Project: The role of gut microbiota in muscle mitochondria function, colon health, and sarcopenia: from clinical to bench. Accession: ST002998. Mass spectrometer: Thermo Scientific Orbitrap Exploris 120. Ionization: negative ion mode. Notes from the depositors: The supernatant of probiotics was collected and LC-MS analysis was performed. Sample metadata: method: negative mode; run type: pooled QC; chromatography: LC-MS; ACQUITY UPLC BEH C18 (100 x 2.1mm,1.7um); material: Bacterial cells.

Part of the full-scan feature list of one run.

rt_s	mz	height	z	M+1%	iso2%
14	143.0	5.0e6	-	-	-
14	265.1	8.0e7	1	13	4
14	293.2	2.6e7	-	-	-
14	229.1	1.5e7	-	-	-
14	293.0	1.0e7	-	-	-
14	215.1	7.1e6	-	-	-
14	203.0	4.4e6	-	-	-
14	228.1	4.2e6	-	-	-
14	263.1	3.1e6	-	-	-
14	218.1	3.0e6	-	-	-
15	226.0	3.2e6	-	-	-
16	187.0	1.2e9	1	7	1
16	186.0	2.8e8	-	-	-
16	311.2	1.9e8	1	18	-
16	325.2	1.7e8	1	21	4
16	339.2	1.1e8	1	21	4
16	297.1	7.0e7	1	17	-
16	115.0	1.0e7	-	-	-
16	245.1	5.8e6	-	-	-
16	259.1	5.5e6	-	-	-
16	114.0	2.7e6	-	-	-
16	231.1	2.4e7	1	11	-
16	309.0	1.1e7	-	-	-
16	230.1	7.3e6	-	-	-
17	239.1	2.2e8	1	13	10
17	223.0	1.5e8	1	13	9
17	165.0	1.5e8	1	10	7
17	313.1	1.3e8	1	23	13
17	91.0	3.6e7	-	-	-
17	149.0	1.6e7	-	-	-
17	216.1	9.7e6	-	-	-
17	431.0	4.8e6	1	28	-
17	357.0	3.9e6	-	-	-
18	217.1	3.9e7	-	-	-
18	299.0	1.6e7	1	19	22
18	373.0	1.4e7	1	32	27
18	127.0	9.4e6	1	12	-
18	371.1	6.4e6	-	-	-
18	447.1	6.3e6	1	42	27
18	158.1	3.2e7	1	12	-
